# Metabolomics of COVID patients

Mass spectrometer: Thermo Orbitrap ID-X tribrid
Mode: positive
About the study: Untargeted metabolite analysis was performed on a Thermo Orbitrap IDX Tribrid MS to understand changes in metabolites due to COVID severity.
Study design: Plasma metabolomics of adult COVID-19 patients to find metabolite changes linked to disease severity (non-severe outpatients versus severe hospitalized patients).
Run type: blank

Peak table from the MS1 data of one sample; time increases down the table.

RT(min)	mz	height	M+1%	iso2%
9.82	222.1466	4.8e5	-	-
9.82	118.9437	4.5e5	-	-
9.82	284.1172	2.8e5	-	-
9.82	195.1381	4.7e5	-	-
9.82	237.1463	4.5e5	-	-
9.82	213.1486	3.3e5	-	-
9.82	494.3012	3.2e5	70	-
9.82	165.1275	2.8e5	-	-
9.82	516.2832	2.6e5	48	-
9.82	295.1520	2.4e5	-	-
9.83	132.9584	3.0e6	-	-
9.83	277.1414	2.7e5	-	-
9.84	225.0347	3.8e5	-	-
9.84	321.1676	2.3e5	-	-
9.84	203.0527	1.4e6	14	-
9.84	267.1569	3.2e5	-	-
9.84	255.1588	2.2e5	-	-
9.85	225.1487	5.5e5	-	-
9.85	118.9437	4.3e5	-	-
9.85	179.1044	3.0e5	-	-
9.85	364.2333	2.4e5	-	-
9.85	341.1573	2.4e5	-	-
9.86	213.1486	3.8e5	-	-
9.86	259.0854	3.7e5	-	-
9.86	181.1224	3.5e5	-	-
9.86	347.1831	3.7e5	-	-
9.86	253.1412	3.7e5	-	-
9.86	102.9705	3.2e5	-	-
9.87	325.1998	2.9e5	-	-
9.87	197.1149	2.6e5	-	-
9.88	151.0754	2.7e5	-	-
9.89	150.9689	2.3e5	-	-
9.90	305.1727	2.6e5	-	-
9.90	237.1487	1.3e6	14	-
9.90	244.1909	3.6e5	-	-
9.90	227.1255	3.4e5	-	-
9.91	259.1306	2.9e5	-	-
9.92	199.1150	5.1e5	-	-
9.92	265.1800	4.2e5	-	-
9.92	213.1486	4.2e5	-	-
9.94	173.0993	8.0e5	-	-
9.94	244.2272	2.3e5	-	-
9.95	212.1646	2.9e5	-	-
9.96	199.1330	3.8e5	-	-
9.96	217.1256	3.8e5	-	-
9.96	231.1592	3.4e5	-	-
9.96	219.0475	1.3e6	13	-
9.96	169.1224	7.3e5	-	-
9.96	202.2166	6.2e5	-	-
9.96	209.1538	5.7e5	-	-
9.96	144.1384	3.3e5	-	-
9.97	201.1486	4.8e5	-	-
9.97	241.0295	2.8e5	-	-
9.97	281.1751	2.2e5	-	-
9.98	214.0898	3.1e6	9	4
9.98	236.0717	7.6e5	-	-
9.98	471.1838	3.1e5	-	-
9.98	186.2217	2.6e5	-	-
9.99	230.2479	2.3e5	-	-
10.00	177.0910	2.3e5	-	-
10.00	195.1379	3.4e5	-	-
10.02	209.1537	5.3e5	-	-
10.04	247.1305	3.1e5	-	-
10.05	265.1798	5.0e5	-	-
10.06	291.1955	3.2e5	-	-
10.06	345.2271	2.8e5	-	-
10.07	177.0911	3.7e5	-	-
10.07	281.9987	3.4e5	-	-
10.07	215.0816	2.3e5	-	-
10.08	187.1329	9.7e5	-	-
10.08	213.1462	8.0e5	-	-
10.08	367.2688	2.2e5	-	-
10.08	241.1411	1.2e6	-	-
10.08	389.2511	6.1e5	-	-
10.08	209.1149	5.8e5	-	-
10.08	157.1223	5.5e5	-	-
10.08	271.0855	3.0e5	-	-
10.08	310.2095	2.7e5	-	-
10.09	230.1752	1.4e6	15	-
10.09	171.1200	1.1e6	-	-
10.09	252.1572	5.9e5	-	-
10.09	179.1043	3.9e5	-	-
10.09	225.1098	3.4e5	-	-
10.09	235.1693	2.7e5	-	-
10.10	212.1646	2.3e6	-	-
10.10	242.1752	4.1e5	-	-
10.10	217.1435	2.4e5	-	-
10.10	219.1376	2.2e5	-	-
10.10	376.2020	2.5e5	-	-
10.11	139.1118	1.3e6	-	-
10.11	268.1885	1.2e6	-	-
10.11	191.1067	5.5e5	-	-
10.11	236.1622	4.0e5	-	-
10.12	261.1098	7.6e5	-	-
10.12	192.1383	4.3e5	-	-
10.12	88.9533	2.7e5	-	-
10.12	169.1224	7.0e5	-	-
10.12	163.1118	5.3e5	-	-
10.12	373.2198	3.0e5	-	-
10.12	557.2207	2.7e5	-	-
